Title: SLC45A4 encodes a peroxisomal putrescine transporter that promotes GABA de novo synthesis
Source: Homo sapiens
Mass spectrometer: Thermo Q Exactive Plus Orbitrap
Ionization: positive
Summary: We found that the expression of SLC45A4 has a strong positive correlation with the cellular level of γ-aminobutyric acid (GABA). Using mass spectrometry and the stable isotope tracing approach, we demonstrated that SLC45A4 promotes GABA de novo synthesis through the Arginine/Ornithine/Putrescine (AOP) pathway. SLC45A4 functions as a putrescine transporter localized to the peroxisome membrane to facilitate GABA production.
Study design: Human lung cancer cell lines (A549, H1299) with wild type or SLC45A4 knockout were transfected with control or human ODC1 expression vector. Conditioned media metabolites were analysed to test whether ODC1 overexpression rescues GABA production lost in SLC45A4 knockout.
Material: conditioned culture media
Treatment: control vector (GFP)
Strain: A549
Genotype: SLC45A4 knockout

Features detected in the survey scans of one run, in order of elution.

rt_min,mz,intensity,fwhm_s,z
17.54,130.123,3.8e4,11,-
17.56,178.986,3.8e4,11,-
17.56,606.370,4.2e4,14,-
17.56,222.005,3.8e4,12,-
17.57,150.113,4.5e4,26,-
17.58,161.081,1.1e5,361,-
17.58,124.097,1.1e5,154,-
17.60,244.166,6.5e4,72,-
17.60,281.159,4.2e4,5,-
17.60,429.275,4.0e4,7,-
17.61,197.089,6.2e4,78,-
17.61,119.082,6.0e4,149,-
17.61,131.082,5.0e4,113,-
17.61,376.211,4.5e4,26,-
17.61,212.128,3.9e4,17,-
17.62,283.175,1.6e5,603,-
17.62,247.004,6.6e4,95,-
17.62,233.100,4.6e4,83,-
17.62,114.055,4.0e4,5,-
17.62,249.073,3.9e4,6,-
17.62,415.779,3.9e4,2,-
17.62,186.149,3.8e4,4,-
17.62,98.072,3.8e4,14,-
17.62,253.044,3.7e4,11,-
17.63,180.138,4.3e4,11,-
17.64,437.793,4.2e4,4,-
17.64,225.110,3.9e4,11,-
17.66,141.091,4.4e4,3,-
17.66,222.170,4.2e4,20,-
17.66,199.046,3.9e4,21,-
17.66,255.120,4.3e4,47,-
17.66,112.040,4.2e4,2,-
17.66,106.050,3.7e4,13,-
17.66,206.129,3.7e4,20,-
17.67,372.259,5.6e4,186,-
17.69,116.090,8.9e4,65,-
17.69,240.884,3.7e4,5,-
17.70,211.096,5.7e4,11,-
17.71,280.175,3.8e4,8,-
17.72,724.469,4.4e4,22,-
17.72,181.122,4.3e4,2,-
17.72,266.160,4.1e4,22,-
17.72,395.239,3.9e4,11,-
17.73,432.281,2.0e5,355,-
17.73,301.205,1.1e5,189,-
17.73,504.338,1.1e5,172,-
17.73,139.075,4.3e4,28,-
17.73,125.096,3.8e4,5,-
17.74,416.286,9.6e4,163,-
17.74,257.179,9.2e4,372,-
17.74,355.233,7.1e4,170,-
17.74,237.164,4.2e4,12,-
17.74,231.084,4.1e4,30,-
17.74,393.767,4.0e4,4,-
17.74,176.092,3.8e4,2,-
17.75,345.231,8.7e4,313,-
17.75,335.181,4.1e4,6,-
17.75,252.189,3.7e4,4,-
17.76,373.176,3.8e4,4,-
17.76,127.087,1.2e5,534,-
17.76,211.096,7.8e4,5,-
17.76,153.103,3.9e4,4,-
17.78,228.159,4.5e4,7,-
17.78,326.269,3.8e4,4,-
17.78,199.046,3.7e4,1,-
17.78,226.165,5.0e4,59,-
17.78,143.082,4.1e4,7,-
17.78,433.284,4.1e4,27,-
17.78,184.097,3.9e4,7,-
17.78,217.118,3.8e4,11,-
17.79,247.227,6.9e4,34,-
17.79,318.264,5.2e4,202,-
17.79,183.113,4.1e4,16,-
17.79,141.091,3.9e4,3,-
17.79,228.150,6.8e4,30,-
17.79,288.253,4.4e4,13,-
17.79,142.123,3.8e4,3,-
17.80,172.133,8.4e4,175,-
17.80,326.217,6.8e4,166,-
17.80,327.201,4.6e4,5,-
17.80,205.107,4.3e4,11,-
17.80,123.117,4.2e4,47,-
17.80,212.128,3.8e4,4,-
17.81,154.086,4.1e4,5,-
17.81,213.148,3.9e4,10,-
17.82,304.285,1.1e5,31,-
17.82,276.196,4.9e4,22,-
17.82,99.081,4.7e4,32,-
17.82,218.139,4.0e4,1,-
17.83,255.207,4.3e4,12,-
17.83,210.185,4.0e4,7,-
17.83,268.176,4.3e4,57,-
17.83,91.055,4.1e4,5,-
17.84,226.180,1.8e5,334,-
17.84,264.253,7.6e4,38,-
17.84,95.086,5.8e4,166,-
17.84,280.175,4.0e4,3,-
17.85,123.081,9.0e4,163,-
17.85,177.112,7.5e4,369,-
17.85,240.131,7.1e4,150,-
